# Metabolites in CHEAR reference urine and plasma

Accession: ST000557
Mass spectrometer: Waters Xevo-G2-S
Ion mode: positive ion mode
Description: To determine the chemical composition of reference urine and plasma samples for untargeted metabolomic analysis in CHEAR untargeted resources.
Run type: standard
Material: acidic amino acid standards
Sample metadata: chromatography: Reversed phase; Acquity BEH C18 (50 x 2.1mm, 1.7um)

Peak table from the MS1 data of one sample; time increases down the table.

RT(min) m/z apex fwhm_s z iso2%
2.36 1113.596 7.1e2 20 - -
2.36 205.962 3.6e2 25 - -
2.36 301.077 3.6e2 23 - -
2.36 312.022 3.6e2 9 - -
2.36 556.115 3.5e2 8 - -
2.36 122.547 2.4e2 10 - -
2.36 148.980 2.3e2 11 - -
2.36 174.965 2.2e2 9 - -
2.36 1149.484 1.6e2 5 - -
2.38 154.062 5.8e2 10 - -
2.38 351.987 4.1e2 12 - -
2.38 174.952 3.4e2 8 - -
2.38 502.101 2.4e2 7 - -
2.38 154.991 2.1e2 11 - -
2.40 279.107 1.2e3 22 - -
2.40 172.108 1.0e3 9 - -
2.40 125.975 6.7e2 8 - -
2.40 580.266 3.4e2 12 - -
2.40 585.035 3.3e2 7 - -
2.40 575.238 3.2e2 5 - -
2.42 236.076 9.4e2 11 - -
2.42 556.342 4.9e2 14 - -
2.42 322.893 3.0e2 7 - -
2.42 341.966 2.8e2 7 - -
2.42 191.046 2.6e2 15 - -
2.42 502.126 2.3e2 8 - -
2.42 503.101 1.9e2 9 - -
2.44 271.050 6.8e2 8 - -
2.44 579.286 5.7e2 6 - -
2.44 390.075 4.1e2 4 - -
2.44 276.045 3.6e2 7 - -
2.44 348.999 3.1e2 12 - -
2.44 196.512 2.9e2 9 - -
2.44 236.062 2.7e2 6 - -
2.44 170.071 1.9e2 9 - -
2.45 194.120 1.4e3 15 - -
2.45 1134.519 8.6e2 12 - -
2.45 1111.451 6.5e2 18 1 -
2.45 578.213 5.3e2 12 - -
2.45 195.546 4.7e2 9 - -
2.45 271.016 4.5e2 8 - -
2.47 556.187 1.2e3 10 - -
2.47 194.113 6.6e2 10 - -
2.47 157.095 4.6e2 9 - -
2.47 292.024 4.1e2 12 - -
2.47 141.950 3.3e2 8 - -
2.47 388.035 3.1e2 17 - -
2.47 125.970 3.0e2 7 - -
2.47 135.997 2.7e2 12 - -
2.49 273.038 1.3e3 12 - -
2.49 1133.532 1.0e3 20 - -
2.49 195.527 5.4e2 12 - -
2.49 171.103 5.0e2 9 - -
2.49 156.968 4.0e2 13 - -
2.49 130.962 3.9e2 16 - -
2.49 158.007 3.8e2 21 - -
2.49 297.044 3.0e2 8 - -
2.49 336.012 3.0e2 7 - -
2.49 186.019 2.8e2 20 - -
2.49 597.081 2.7e2 8 - -
2.49 343.966 2.0e2 9 - -
2.50 1112.601 1.1e3 10 - -
2.50 238.047 9.2e2 25 - -
2.50 172.958 6.0e2 9 - -
2.50 156.079 3.7e2 25 - -
2.50 259.040 3.4e2 9 - -
2.50 225.913 3.2e2 6 - -
2.50 259.010 1.5e2 11 - -
2.52 275.051 9.3e2 27 - -
2.52 569.059 5.0e2 21 - -
2.52 176.973 4.7e2 34 - -
2.52 503.117 3.5e2 18 - -
2.54 1133.574 6.5e2 9 - -
2.54 525.107 5.7e2 6 - -
2.54 174.955 5.5e2 6 - -
2.54 143.992 5.2e2 10 - -
2.54 1114.525 4.3e2 13 - -
2.54 351.991 4.2e2 7 - -
2.54 390.035 3.8e2 13 - -
2.54 168.083 3.6e2 14 - -
2.54 239.037 3.4e2 21 - -
2.56 305.165 1.4e3 8 - -
2.56 254.058 1.2e3 14 - -
2.56 556.170 7.3e2 12 - -
2.56 184.986 6.5e2 16 - -
2.56 340.960 5.3e2 8 - -
2.56 390.044 4.4e2 10 - -
2.56 585.047 4.2e2 13 - -
2.56 578.194 3.8e2 16 - -
2.56 1149.509 3.7e2 13 - -
2.56 594.212 3.3e2 8 - -
2.56 155.071 3.0e2 26 - -
2.58 154.065 9.6e2 14 - -
2.58 252.005 5.3e2 8 - -
2.58 184.039 5.3e2 15 - -
2.58 582.109 4.2e2 7 - -
2.58 575.265 4.0e2 24 - -
2.58 390.053 3.1e2 17 - -
2.58 140.993 3.0e2 20 - -
2.58 295.997 2.5e2 5 - -
2.58 1155.507 1.8e2 8 - -
2.59 1134.545 7.5e2 16 - -
2.59 254.999 5.5e2 11 - -
2.59 159.964 5.4e2 7 - -
2.59 1114.569 4.8e2 20 - -
2.59 390.069 4.7e2 11 - -
2.59 238.059 4.0e2 5 - -
2.59 397.177 3.3e2 23 - -
2.59 569.089 3.2e2 13 - -
2.59 221.019 3.1e2 8 - -
2.59 396.994 2.4e2 15 - -
2.59 547.083 2.0e2 7 - -
2.61 139.989 1.2e3 46 - -
2.61 157.090 6.9e2 8 - -
2.61 311.999 6.8e2 13 - -
2.61 195.523 4.5e2 5 - -
2.63 141.960 1.1e3 22 - -
2.63 557.210 1.0e3 32 - -
2.63 340.954 4.2e2 8 - -
2.63 502.110 2.9e2 13 - -
2.63 556.073 2.2e2 7 - -
2.64 171.097 5.3e2 4 - -
2.64 172.953 5.1e2 10 - -
2.64 327.987 3.9e2 8 - -
2.64 171.149 3.8e2 16 - -
2.64 170.097 3.8e2 15 - -
2.64 177.972 2.4e2 8 - -
2.64 158.005 2.1e2 7 - -
2.66 579.273 8.5e2 6 - -
2.66 252.018 6.7e2 5 - -
2.66 351.983 3.9e2 34 - -
2.66 156.966 3.8e2 30 - -
2.66 574.049 3.0e2 9 - -
2.66 217.109 2.7e2 17 - -
2.68 170.120 9.1e2 7 - -
2.68 289.995 6.2e2 12 - -
2.68 192.114 5.8e2 6 - -
2.68 556.101 4.4e2 10 - -
2.68 135.992 3.7e2 6 - -
2.68 186.529 3.6e2 8 - -
2.68 196.522 3.3e2 8 - -
2.68 556.375 2.6e2 12 - -
2.70 273.042 1.2e3 16 - -
2.70 194.123 8.6e2 12 - -
2.70 130.969 5.7e2 17 - -
2.70 280.030 3.9e2 11 - -
2.70 501.135 3.8e2 9 - -
2.70 278.526 3.3e2 10 - -
2.70 1150.484 3.1e2 8 - -
2.70 191.051 2.1e2 9 - -
2.72 1113.519 1.1e3 26 - -
2.72 600.241 3.2e2 5 - -
2.72 390.074 2.7e2 7 - -
2.72 337.107 2.0e2 6 - -
2.73 251.061 7.4e2 10 - -
2.73 327.976 4.7e2 4 - -
2.73 280.104 4.4e2 24 - -
2.73 292.026 3.6e2 10 - -
2.73 158.942 3.6e2 5 - -
2.73 557.158 3.2e2 16 - -
2.73 221.025 2.4e2 8 - -
2.75 167.020 7.9e2 6 - -
2.75 236.075 6.7e2 6 - -
2.75 186.536 4.8e2 34 - -
2.75 178.114 4.3e2 14 - -
2.75 176.951 3.4e2 28 - -
2.75 237.016 3.1e2 9 - -
2.75 148.977 2.8e2 18 - -
2.75 1135.550 2.7e2 7 - -
2.75 322.887 2.3e2 12 - -
2.75 396.985 2.3e2 6 - -
2.77 303.886 5.1e2 13 - -
2.77 104.107 4.8e2 12 - -
2.77 559.269 4.6e2 18 - -
2.77 255.945 4.2e2 6 - -
2.77 144.997 3.6e2 6 - -
2.77 306.894 2.9e2 11 - -
2.77 523.096 1.9e2 7 - -
2.78 1113.572 1.2e3 12 - -
2.78 1133.538 1.1e3 16 - -
2.78 130.967 7.5e2 34 - -
2.78 238.046 7.4e2 18 - -
2.78 159.968 7.2e2 23 - -
2.78 184.036 6.4e2 26 - -
2.78 174.954 6.3e2 15 - -
2.78 525.118 6.0e2 5 - -
2.78 556.123 5.5e2 7 - -
2.78 141.985 5.3e2 68 - -
2.78 90.527 4.9e2 50 - -
2.78 1111.437 4.5e2 14 - -
2.78 194.522 3.8e2 8 - -
2.78 1135.520 3.4e2 20 - -
2.78 341.957 2.9e2 5 - -
2.78 97.992 2.6e2 15 - -
2.78 278.520 2.5e2 8 - -
2.78 158.000 2.3e2 7 - -
2.80 237.008 3.5e2 18 - -
2.80 114.975 3.1e2 19 - -
2.80 205.961 3.0e2 12 - -
2.82 154.064 9.5e2 12 - -
